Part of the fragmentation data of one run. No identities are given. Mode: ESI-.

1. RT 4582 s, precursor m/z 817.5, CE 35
537.4 100
538.4 14
561.4 57
562.4 21
742.9 4
771.3 3
772.8 7
796.9 3
798.4 8
799.2 6

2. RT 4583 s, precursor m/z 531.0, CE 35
269.0 26
281.1 100
331.1 84
381.2 40
434.4 47
479.3 47
485.2 56
512.5 27
513.4 42
514.3 30

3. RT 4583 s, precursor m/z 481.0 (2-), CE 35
245.3 48
281.1 100
331.1 49
413.0 52
419.2 69
435.3 43
436.4 62
437.3 51
444.2 52
463.3 97

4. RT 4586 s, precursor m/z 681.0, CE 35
275.2 30
280.9 28
380.7 33
431.2 49
600.2 38
617.0 25
635.4 100
643.8 31
645.4 44
663.3 56

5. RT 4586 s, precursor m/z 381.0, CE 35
312.2 31
325.2 19
335.0 24
336.5 26
337.4 90
339.1 19
345.3 41
361.1 28
362.2 100
363.3 89

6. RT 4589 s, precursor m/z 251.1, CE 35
97.8 22
151.1 20
153.3 47
179.3 18
181.3 48
209.2 29
223.1 98
234.4 32
235.3 22
251.0 100

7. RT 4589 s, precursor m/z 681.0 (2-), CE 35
219.0 37
331.2 54
399.3 56
419.0 41
480.9 100
536.8 38
612.5 84
632.4 51
662.8 45
666.0 30

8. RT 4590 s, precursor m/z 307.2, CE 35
96.9 100
197.1 9
222.9 10
235.4 9
260.9 8
263.2 30
279.3 11
289.1 28
291.3 10
307.0 13

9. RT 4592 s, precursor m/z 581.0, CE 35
280.9 54
319.1 55
330.9 74
380.7 69
500.3 55
519.5 40
534.4 100
542.5 43
561.4 42
563.0 47

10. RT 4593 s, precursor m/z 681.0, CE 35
281.0 21
380.9 100
431.1 31
481.1 46
616.9 22
621.3 18
661.4 19
662.5 24
663.3 63
680.6 35

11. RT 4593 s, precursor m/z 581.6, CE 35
269.0 20
281.0 100
319.2 25
331.2 68
381.0 84
431.2 19
521.2 24
535.2 36
537.4 30
563.6 29

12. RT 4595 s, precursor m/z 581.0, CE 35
281.1 45
319.2 42
331.0 40
381.0 100
430.9 24
518.4 25
534.5 37
535.7 38
562.1 28
563.5 55

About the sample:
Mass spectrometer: LTQ-FT (Thermo Fisher Scientific)
Sample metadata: a blank or control run
Data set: LC-MS analysis of parsley
